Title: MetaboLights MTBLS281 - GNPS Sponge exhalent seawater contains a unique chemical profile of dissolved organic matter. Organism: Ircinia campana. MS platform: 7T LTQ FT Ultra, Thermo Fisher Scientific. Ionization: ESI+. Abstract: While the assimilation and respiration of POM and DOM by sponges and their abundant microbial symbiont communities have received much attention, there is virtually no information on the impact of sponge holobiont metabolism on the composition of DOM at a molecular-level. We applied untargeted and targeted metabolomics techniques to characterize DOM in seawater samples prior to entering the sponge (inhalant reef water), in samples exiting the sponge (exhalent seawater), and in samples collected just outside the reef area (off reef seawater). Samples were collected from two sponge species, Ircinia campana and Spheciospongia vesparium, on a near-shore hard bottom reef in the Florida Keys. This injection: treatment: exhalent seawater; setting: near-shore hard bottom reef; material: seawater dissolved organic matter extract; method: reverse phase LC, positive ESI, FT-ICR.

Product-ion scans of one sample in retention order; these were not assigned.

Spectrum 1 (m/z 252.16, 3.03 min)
242.9032:3 235.0614:16 234.0373:100 233.1394:6 224.0625:5 223.2216:4 222.0281:3 220.0046:3 216.0203:5 210.0409:2 209.2309:3 208.1096:13 207.0085:5 206.1049:20 205.1479:2 194.0880:12 193.0544:4 192.0627:12 190.9975:4 190.0473:5 188.0694:3 180.0381:5 178.0837:4 174.0051:4 164.0324:2 152.0782:3 149.8953:5 137.9361:5

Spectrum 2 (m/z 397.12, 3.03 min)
388.4759:2 380.0955:23 379.1154:100 378.0812:7 369.2232:3 368.2294:2 367.0961:2 362.0167:2 361.0305:12 354.8680:1 353.1720:16 352.1180:6 351.1411:13 343.1338:2 339.1302:2 338.2288:4 337.1118:4 336.1557:4 335.2000:5 334.1317:3 333.0534:3 324.2469:2 323.1773:1 322.2210:3 315.1218:1 281.1072:1 268.1204:2 263.1158:2

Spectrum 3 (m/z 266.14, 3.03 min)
249.1849:20 248.0403:100 238.2188:8 236.1307:2 234.2130:2 231.2119:3 230.0795:14 224.1225:3 222.2003:15 220.9825:5 220.1088:21 208.1089:8 207.0566:6 206.0704:14 205.1036:3 204.1492:8 202.1708:4 194.0124:16 193.1836:3 192.1048:4 190.1484:2 181.9652:4 179.9806:2 178.0842:4 176.0316:2 162.1944:3 154.1970:2 148.1292:2

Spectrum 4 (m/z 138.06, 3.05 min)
124.0391:2 123.0447:1 120.9828:22 119.9412:100 117.9430:2 114.0404:2 110.9466:39 109.9244:43 108.9095:11 98.0820:5 97.0227:30 95.8911:79 95.0582:9 88.1081:2 82.8882:2 81.9278:16 81.0597:2 71.8944:3 55.9117:4

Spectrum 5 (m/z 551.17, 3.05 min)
541.8437:2 534.0402:21 533.0837:100 532.0873:14 523.3146:2 521.2252:3 518.8257:2 518.2612:2 516.0173:5 515.1714:11 514.3669:3 506.9117:13 506.0641:4 505.0407:5 498.2096:2 497.1376:4 493.6830:2 490.2647:2 489.0703:4 488.2062:2 487.1283:2 479.1227:3 471.1342:3 469.3028:3 467.1430:2 461.8752:4 431.1381:2 353.0626:3

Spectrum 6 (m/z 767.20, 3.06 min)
750.1965:33 749.1901:100 748.4292:35 730.9097:14 730.3735:8 728.1863:6 724.1170:8 723.2320:15 721.9758:14 705.1058:9 687.1525:7 679.4020:6 671.7930:9 662.2206:8 653.2619:6 651.9691:5 649.0659:7 632.2881:11 621.3887:5 611.0165:7 598.1163:12 587.4073:8 578.2998:5 506.0606:6 497.1259:6 492.4612:6 449.0530:6 384.9600:13

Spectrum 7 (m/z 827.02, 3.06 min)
809.1218:100 808.3375:99 791.4313:24 783.3306:36 782.7708:36 782.0258:19 781.2327:18 766.1785:18 755.0182:35 747.8397:12 745.8132:17 733.3134:22 721.1568:13 719.1366:12 710.8737:27 710.1276:24 673.9138:13 651.0400:30 639.1370:18 608.2763:16 577.3194:16 491.8080:13 491.2287:27 461.1475:45 412.1416:18 360.0530:21 358.9793:17 337.2236:14

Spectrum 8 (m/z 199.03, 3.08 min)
190.1779:10 182.1106:14 181.0399:100 180.1395:20 171.0598:13 163.0720:21 158.0039:22 156.0653:10 153.0381:20 135.1021:11 128.0285:13 124.9568:10 124.1129:8 120.9571:22 114.0266:13 110.9688:17 106.9517:22 99.9798:12 98.0300:9 96.9307:42 95.9337:8 94.9099:14 92.9878:16 85.9295:12 82.9285:36 78.9183:10 71.0147:7 68.9305:18

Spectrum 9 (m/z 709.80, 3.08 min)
697.6395:6 693.0260:8 692.1871:84 691.1764:100 690.2802:6 674.0745:18 673.1880:14 665.0136:18 657.7547:9 655.1141:9 649.1750:8 648.3144:14 647.2421:10 637.1838:7 629.3599:6 594.1071:7 590.0692:6 550.2307:7 529.2845:8 489.0880:13 481.9554:7 472.4628:8 471.1776:9 470.4119:6 452.2273:5 448.2867:22 431.9162:12 357.9536:8

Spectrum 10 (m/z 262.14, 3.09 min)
246.9285:6 245.0111:32 244.1156:100 243.0813:4 234.1464:6 232.1578:4 227.0607:5 226.1249:8 220.0728:8 219.0362:5 218.0967:19 217.1149:11 216.0877:18 205.9385:3 204.1532:5 203.1354:8 202.0160:14 200.0974:9 199.0226:4 198.0367:5 192.1409:4 190.1350:5 188.0772:7 176.0568:5 174.0265:5 172.0537:4 160.1394:5 148.0180:10

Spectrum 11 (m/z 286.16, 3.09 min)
269.0195:19 268.0891:100 258.1125:7 254.2047:3 250.9532:4 250.0830:16 243.0932:5 242.1413:12 240.9780:5 240.0673:15 238.2342:2 228.1805:4 227.0559:5 226.0865:69 225.0105:3 224.1576:7 222.1194:4 220.0846:2 212.0401:37 208.0358:3 203.0908:3 202.1060:2 198.0047:3 196.1002:3 186.1199:3 172.1867:2 166.0054:3 142.0937:2

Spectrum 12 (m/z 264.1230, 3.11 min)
255.2089:5 247.0708:17 246.1021:100 236.1052:8 228.0411:8 221.9865:4 221.1216:4 220.0678:15 219.0786:5 218.0833:17 208.1604:2 206.0869:3 205.0571:3 204.0162:7 203.1300:5 202.1437:7 201.0842:3 192.1310:4 189.9579:7 188.1420:3 177.9710:5 176.0366:3 174.0490:3 172.0307:3 159.9092:4 150.0097:3 143.8636:2 134.0700:3

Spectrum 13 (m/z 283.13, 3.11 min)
266.0360:18 265.0834:100 264.1592:15 254.9891:4 253.1104:3 251.8255:3 251.0663:4 247.1405:12 241.1107:4 240.0387:4 239.0990:15 238.1393:4 237.1153:18 235.9715:3 224.2153:4 223.0331:10 222.0339:7 221.1112:6 220.1737:3 219.1591:4 210.9870:3 209.0282:3 208.0928:2 204.0764:2 195.1595:4 191.0482:2 181.2132:3 166.1359:2

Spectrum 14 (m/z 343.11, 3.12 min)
326.0676:24 325.0685:100 324.1888:7 314.9700:6 312.1414:2 311.2189:1 307.9796:2 307.1433:11 301.2005:2 300.1320:4 299.0740:14 298.2131:5 297.0479:11 289.0728:2 283.9691:3 282.9564:7 282.0521:2 281.0303:5 280.0194:2 278.9696:2 276.9784:2 271.1544:2 268.9836:2 263.0912:4 254.3102:2 253.1496:2 242.1459:2 200.9520:1

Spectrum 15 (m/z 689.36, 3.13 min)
680.0867:21 672.1529:28 671.0981:100 670.1942:6 668.9772:7 660.3765:9 659.3889:5 654.0838:7 653.2377:15 652.6339:11 647.0756:5 646.2416:7 645.1083:21 644.2823:12 643.0780:5 636.1622:10 635.1461:19 627.0655:9 591.2074:5 580.6764:6 556.0396:7 529.9164:7 526.3218:7 495.4046:9 442.4183:9 408.0639:7 367.1995:6 217.1986:5

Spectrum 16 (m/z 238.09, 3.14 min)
228.8709:2 221.0378:13 220.0371:100 219.0148:4 210.1174:6 208.0485:2 202.2247:2 196.0802:3 195.0771:4 194.1487:11 192.9544:3 191.9860:7 187.0005:7 185.9986:3 180.0095:3 179.0304:7 177.9757:6 175.9583:23 166.0992:2 164.1146:2 162.1660:2 155.0735:2 152.1688:3 149.9774:3 148.0352:2 138.0294:2 136.1029:2 114.0425:5

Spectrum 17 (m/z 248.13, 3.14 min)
233.1478:9 232.0315:3 231.0133:20 230.0393:100 228.9826:3 220.0065:15 219.2364:2 218.1987:4 216.1046:5 212.1237:10 206.0648:9 205.1559:5 204.0965:23 203.1409:14 202.0526:10 192.1608:4 190.1399:6 188.9939:6 188.1348:9 187.1259:3 186.1348:10 176.0443:2 175.0367:3 164.0446:2 160.1761:2 158.1176:3 150.1033:3 137.0591:8

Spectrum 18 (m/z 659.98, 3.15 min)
643.1274:16 642.1407:100 641.1449:97 638.8541:6 637.1516:9 632.4319:21 626.9182:8 624.9009:14 624.1675:37 623.2062:15 617.0178:6 616.1842:21 615.1631:25 614.2825:7 613.3612:13 611.0566:10 606.4708:13 598.2104:9 597.1780:14 595.4832:6 594.3203:6 583.4070:6 579.3137:11 571.2226:14 544.7411:6 469.3569:8 452.1422:12 366.3675:6

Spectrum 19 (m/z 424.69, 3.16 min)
415.9170:2 415.2363:3 408.1461:10 407.1244:90 406.1142:100 397.1690:3 395.9074:2 393.2692:3 389.9251:2 389.0220:13 388.0979:13 381.2166:10 380.0857:19 379.0381:15 378.0413:16 365.0855:7 364.1194:6 363.2501:7 362.0782:6 361.2927:4 360.1853:3 352.2250:3 350.2350:3 337.2068:2 336.3289:3 318.1479:2 308.0969:2 281.0409:3

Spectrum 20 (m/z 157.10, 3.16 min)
142.9931:2 142.1784:2 140.0424:8 138.9886:100 138.0730:2 129.0317:8 124.9760:8 120.9527:2 114.9477:6 114.0582:4 113.0675:10 112.0016:4 110.9519:15 100.0011:3 98.9897:3 98.0335:2 96.9063:18 94.9322:2 93.0194:6 85.0950:3 83.0443:3 81.0006:2 74.9407:2 70.9287:1 68.9287:2

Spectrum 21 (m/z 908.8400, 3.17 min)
891.5575:37 890.6324:82 890.1040:100 889.5529:23 872.0480:88 864.0189:26 846.2897:25 843.8828:41 842.5901:18 835.7510:20 792.7427:32 731.1829:27 687.3031:70 673.4843:19 640.7783:25 625.3354:24 571.3149:35 551.2826:49 548.1525:18 543.4920:19 520.2540:28 516.9110:18 515.0813:21 462.9923:20 418.4218:22 409.3890:24 402.3348:19 378.2553:23

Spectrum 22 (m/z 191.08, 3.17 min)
182.8693:4 181.9961:28 176.0433:11 174.0662:45 173.0676:100 172.0911:14 168.0349:20 163.0551:40 159.0115:6 154.8960:10 149.8756:47 149.0761:19 148.1767:11 147.1055:12 145.9915:9 145.1223:16 141.1010:4 135.0482:14 132.9976:3 132.0831:7 131.0321:9 121.9731:4 120.1036:9 116.0999:4 109.0828:5 107.0080:3 99.9969:3 60.0043:4

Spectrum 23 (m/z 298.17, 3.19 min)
289.7074:2 281.1085:18 280.1326:100 279.1888:7 270.0678:5 266.0043:3 262.0091:14 255.1052:4 254.0706:12 253.1213:5 252.1287:14 251.2862:2 239.1510:3 238.1437:11 237.1313:5 236.2202:6 235.1021:3 234.1500:4 224.0703:2 222.0478:2 220.2362:2 210.9985:2 210.0401:2 208.1336:3 198.1401:3 182.0009:5 165.9823:4 142.1472:2

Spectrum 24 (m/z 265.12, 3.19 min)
248.0865:11 247.0239:100 246.0742:1 237.2127:3 235.2223:2 229.0637:6 223.1557:2 221.1087:11 220.0485:2 219.0743:11 209.0604:1 207.1019:3 205.8532:2 205.0874:4 204.1690:2 203.1310:4 200.9110:1 193.0916:2 190.9996:1 178.9993:7 177.0993:1 176.0528:1 165.0386:1 162.0885:1 137.0006:1

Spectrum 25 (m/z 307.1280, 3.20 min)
290.0858:25 289.0808:100 288.2076:24 279.1949:6 278.1895:4 275.1488:2 272.0918:3 271.0740:14 270.1283:2 264.0352:4 263.1900:18 262.0218:8 261.1395:15 260.0717:5 248.2024:4 247.1362:9 246.1160:7 245.1544:7 244.2493:4 243.0833:4 233.9810:3 233.0730:2 230.2586:3 218.9861:3 190.1572:2 180.0325:2 178.0053:6 177.0370:2

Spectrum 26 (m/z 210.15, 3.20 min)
194.1006:2 193.1289:17 191.9691:100 183.0608:9 182.1241:18 179.9931:6 178.1434:3 175.1004:2 168.1885:12 166.8712:4 166.0753:10 165.0698:5 164.1042:22 154.0565:5 153.0987:5 151.9624:6 150.9866:6 150.0044:19 149.0502:2 147.9446:3 141.0664:3 140.0316:2 138.0810:2 136.0613:4 127.9949:3 124.9495:3 121.1382:3 98.0453:2

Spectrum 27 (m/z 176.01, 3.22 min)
176.0096:33 167.1150:3 163.9743:2 161.1460:5 160.1574:2 159.0205:20 157.9862:100 157.0766:21 149.0125:3 147.9261:38 144.0026:31 140.0336:4 134.8361:7 133.9767:12 133.0577:6 131.9842:3 131.0668:5 130.0665:18 126.9764:7 125.0776:2 120.0977:3 115.9575:4 114.0345:4 111.9188:5 108.9029:2 101.9877:12 100.0063:3 89.9830:2

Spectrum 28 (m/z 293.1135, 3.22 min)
276.0349:30 275.0826:100 274.1381:24 265.1591:10 263.1790:7 258.1594:3 257.1513:9 250.1785:6 249.0822:20 248.1262:13 247.0781:24 246.0881:3 234.0957:6 233.0235:7 232.0946:7 231.0072:12 230.2706:3 229.0764:3 221.1626:3 220.0950:3 219.1944:4 208.0633:4 207.1689:3 205.8822:3 205.0866:3 203.2111:3 192.0936:6 189.0446:4

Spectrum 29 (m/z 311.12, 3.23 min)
302.2926:1 294.0512:19 293.0791:100 283.0916:7 281.0246:1 279.0007:1 276.2252:2 275.0850:10 267.1663:10 266.0834:3 265.0952:10 253.0137:1 251.1440:5 250.2603:2 249.0397:7 247.0648:2 239.1156:2 231.0154:2 223.1572:1 221.0554:3 219.0701:2 205.2365:2 198.1178:1 195.1224:2 193.9891:2 191.0884:2 178.9518:1 164.1831:1

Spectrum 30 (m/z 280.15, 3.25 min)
270.8484:4 263.0850:16 262.0183:100 261.1227:5 252.2095:7 248.0129:3 244.0727:10 238.1437:3 237.1099:4 236.1141:21 235.0438:6 234.1468:21 222.1081:4 220.9108:5 220.0962:11 218.2236:5 216.1175:7 208.1311:4 206.1432:5 203.9706:4 194.0761:3 192.1847:4 190.1997:4 176.0959:5 164.0398:4 163.1183:3 156.0841:3 134.0749:5

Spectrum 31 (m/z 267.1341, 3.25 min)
257.8652:2 250.8465:2 250.0885:15 249.0551:100 239.9943:2 239.0827:6 231.0532:12 225.2471:3 224.0982:4 223.1509:13 222.0158:4 221.0675:20 211.0336:3 208.9858:2 208.1635:6 207.0377:9 206.2076:3 205.1560:9 203.2122:3 194.9900:3 193.2035:2 184.9767:3 181.1053:3 178.9361:4 176.9328:2 164.0972:2 150.1801:2 125.1245:2

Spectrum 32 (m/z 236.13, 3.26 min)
219.0384:9 218.0760:100 208.0752:6 206.0398:4 205.0837:2 204.0348:3 200.0936:5 194.1584:6 193.1817:3 191.9936:15 191.0996:7 190.0576:16 180.0176:5 176.9703:5 176.0093:11 174.0636:7 166.0626:2 163.9960:2 163.0538:2 161.9311:4 159.9510:3 152.0467:2 150.0049:2 149.1974:2 148.0943:2 139.0300:2 135.0577:2 130.0819:3

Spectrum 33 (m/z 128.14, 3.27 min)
110.9852:100 109.9469:12 100.9915:9 100.0141:9 99.0182:2 85.9811:5 83.9544:3 83.0014:65 71.9482:9

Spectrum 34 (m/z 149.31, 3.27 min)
135.0552:16 132.0492:21 130.9667:100 127.9161:4 121.9878:9 121.0285:64 119.9848:11 116.0264:4 107.9472:6 106.9897:17 105.9706:17 105.0373:20 103.9274:10 102.9207:19 98.9552:2 90.9167:1 86.9425:3 82.9965:3 58.9403:3 56.9726:8

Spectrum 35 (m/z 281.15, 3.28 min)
271.8180:2 264.0775:15 263.0992:100 262.1774:7 253.0251:5 251.1675:3 245.9974:2 245.0809:11 239.0728:2 238.0137:2 237.0343:16 236.0203:5 234.9725:10 234.1354:2 223.1191:2 222.0141:3 221.0662:6 219.0677:10 217.0337:3 216.0565:2 207.1469:3 195.0841:5 194.0445:2 193.0783:2 192.0353:2 176.0599:2 165.0697:3 127.9521:2

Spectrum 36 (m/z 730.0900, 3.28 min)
713.0998:33 712.1572:100 711.1207:75 702.1957:8 695.1192:22 694.1931:32 686.2242:23 685.4440:19 684.1003:12 669.0692:10 668.3182:7 667.1907:6 656.3155:11 650.5991:9 639.9171:6 637.6748:7 570.8342:6 565.0910:14 559.5760:9 555.7933:10 499.9721:8 487.2091:15 478.3737:7 406.0700:6 370.1717:6 367.2010:9 274.9927:6 266.0529:6

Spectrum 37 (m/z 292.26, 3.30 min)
282.7367:3 275.0603:26 274.0213:43 264.0537:5 263.0976:2 262.0262:2 260.1971:2 257.2203:2 256.1807:6 250.1063:2 249.1086:6 248.1184:10 247.0165:5 246.1683:9 234.0150:3 232.9956:3 232.0358:6 231.1007:4 230.0751:5 227.9921:3 220.2058:2 216.1567:2 214.0721:2 205.1901:2 204.2081:2 191.9277:2 129.0524:78 128.0145:100

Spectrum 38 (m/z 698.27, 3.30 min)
681.0708:18 680.1716:100 679.5665:10 676.7374:11 663.2279:20 662.0074:13 655.0822:14 654.3011:11 643.9819:6 638.3042:8 636.1886:6 623.1935:6 618.2125:9 617.6747:7 600.3709:6 595.1136:6 594.2510:5 592.1688:5 566.9796:6 551.9265:5 523.2399:5 511.7124:6 453.6846:5 430.0005:6 423.1301:6 415.0589:5 412.4781:6 357.8239:6

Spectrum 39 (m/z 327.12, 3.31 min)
311.9511:2 310.0338:22 309.1186:100 308.1219:5 299.1438:5 291.1817:12 283.0624:11 282.1218:7 281.0743:11 270.2777:2 269.1471:2 268.1017:2 267.2075:4 266.0897:3 265.1887:7 264.1392:2 263.0866:4 255.0498:2 253.0923:2 249.1779:2 248.0108:2 247.2000:2 237.1877:2 224.2025:2 223.0005:2 221.1812:2 208.9593:2 196.0392:2

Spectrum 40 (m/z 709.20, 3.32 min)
700.1707:7 698.7745:12 692.1447:21 691.0706:100 688.6647:8 681.7185:11 673.9904:17 673.1507:19 666.2197:8 665.0507:21 663.0687:17 659.6786:7 655.0619:7 648.9882:7 647.1194:39 633.0342:9 632.2482:6 629.2256:13 628.0399:14 610.2317:7 604.4975:7 566.0399:6 501.2712:6 489.1596:17 471.2268:12 470.5564:8 457.3862:6 447.0514:11

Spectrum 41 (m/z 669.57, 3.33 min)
653.0496:13 652.1169:60 651.1393:100 650.5930:12 638.1533:6 635.2723:4 634.0963:17 633.1946:20 631.1517:5 626.1564:9 625.2896:16 624.5142:14 622.9335:15 615.1141:7 609.3079:10 607.4279:10 606.2410:8 599.0436:6 596.1757:4 588.0626:9 587.0336:4 583.4947:4 575.5909:7 564.7801:6 555.0020:5 467.9198:5 462.3232:4 326.6880:8

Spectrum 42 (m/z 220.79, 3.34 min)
205.0393:4 204.0593:14 202.9478:100 202.0007:42 193.0030:13 192.0263:10 191.0132:4 189.0100:6 185.9662:3 185.1501:8 179.1169:10 178.0870:11 177.1046:10 176.1339:24 175.1577:13 174.0789:9 165.0294:6 163.0634:3 162.1730:3 161.0126:12 160.0622:10 150.9351:4 148.1318:3 147.1455:3 138.0130:5 136.0267:7 122.0273:3 112.0918:3

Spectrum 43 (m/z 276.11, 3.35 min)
259.0597:19 258.0314:100 257.2427:8 247.9637:19 246.1659:3 245.1112:2 244.1729:4 241.0669:3 240.1637:7 234.1256:6 232.9626:6 232.0906:28 231.1137:11 230.0451:28 228.0367:3 218.0991:6 217.1705:8 216.1229:8 214.9444:5 214.0090:6 212.0478:4 205.0518:3 204.1372:10 202.0692:7 196.9046:2 187.1230:3 172.1561:2 163.9659:3

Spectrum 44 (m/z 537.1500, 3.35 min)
527.5196:3 520.1064:19 519.0788:100 518.1639:36 509.0905:3 505.0929:4 502.0360:10 501.0827:12 500.0390:8 494.1584:5 493.1955:18 492.2566:8 491.2501:4 482.9824:4 477.2898:2 476.1409:6 475.1092:9 474.0701:3 472.7808:3 465.0783:3 461.3109:2 459.0356:2 449.1599:2 429.5053:3 364.0514:2 354.2743:2 316.1173:3 308.1918:2

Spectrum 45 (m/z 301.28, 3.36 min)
292.3540:4 285.0880:5 284.0708:40 283.1107:100 279.9437:3 274.2032:5 273.1679:11 269.2017:4 266.2008:6 265.1501:16 259.2154:3 258.2318:15 257.0726:22 256.1060:14 255.0619:15 247.1527:4 242.1695:9 241.0508:10 240.0806:8 239.0549:4 237.0775:4 230.0751:4 222.9462:4 219.0569:3 213.0659:5 212.0996:4 210.9350:7 204.1486:3

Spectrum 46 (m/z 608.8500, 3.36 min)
599.5578:6 594.6804:3 592.1436:13 590.9883:87 590.1498:100 578.2797:4 577.2622:4 574.0994:5 573.2378:18 572.0320:5 569.2377:3 565.2974:22 564.3674:12 563.2634:5 561.9529:6 554.9830:9 548.1700:3 547.0460:14 546.1529:13 545.0211:5 529.8002:5 529.1783:4 518.3058:3 511.3299:5 508.4165:3 465.1165:5 463.9904:5 376.0776:5

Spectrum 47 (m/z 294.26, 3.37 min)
277.0897:34 276.0941:86 266.1720:8 262.9078:2 262.0950:3 259.0575:4 258.0753:10 252.0827:3 251.0916:8 250.1461:18 249.0779:11 248.1495:15 236.1413:2 235.1794:5 234.1387:11 233.0247:4 232.1402:12 231.0540:4 230.2185:3 220.0558:3 216.0430:2 207.1085:3 206.1080:5 205.0203:2 200.9881:4 129.9509:3 129.0971:92 128.0072:100

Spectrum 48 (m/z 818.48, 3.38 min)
801.2686:15 800.0721:100 782.9316:7 778.1614:8 775.3364:9 765.2506:7 756.3698:10 738.0316:18 729.4280:7 722.8892:6 713.1566:5 696.1084:8 668.4073:9 628.4313:5 627.0593:7 609.0825:6 598.4936:10 589.7296:7 538.3005:11 502.3548:7 500.1050:6 481.0668:11 435.1845:6 418.3781:7 416.2142:6 402.2236:7 297.0629:11 281.9183:5

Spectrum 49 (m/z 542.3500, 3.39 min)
533.8942:3 526.1847:6 525.0777:62 524.1201:100 523.1348:4 506.9068:17 506.1464:19 499.1389:9 498.2174:17 497.1592:8 496.1278:7 489.1482:4 488.4190:2 482.1136:5 481.3191:4 480.2056:3 478.0793:4 471.2475:3 468.3004:3 463.2038:2 453.1996:7 452.2329:3 444.1967:3 442.8090:4 425.1111:4 423.2678:3 413.2007:2 409.1813:2

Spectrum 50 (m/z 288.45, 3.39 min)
273.1586:4 272.1627:5 271.2111:55 270.0369:100 260.9273:4 260.1787:12 257.9777:4 256.0075:10 252.8936:5 251.9493:13 246.0700:4 245.0050:16 244.0629:21 243.0553:21 242.0892:17 235.2317:3 229.1940:9 228.0937:15 227.2014:4 226.1759:4 216.0831:6 215.0391:6 203.0977:4 200.0533:7 198.9708:4 198.1649:4 191.0794:4 174.0242:4

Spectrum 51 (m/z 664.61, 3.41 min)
655.3696:11 647.1992:90 646.1500:100 643.0535:7 628.9832:47 627.9781:24 621.0715:17 620.3424:17 619.8403:15 618.0018:6 614.1376:6 610.9598:15 610.2362:10 605.9072:6 605.3658:7 603.0115:8 601.9955:14 592.9633:13 591.5734:6 584.6459:7 559.2562:9 558.3102:7 506.3132:6 486.7658:7 465.0954:6 460.8994:8 354.0654:6 280.0432:9
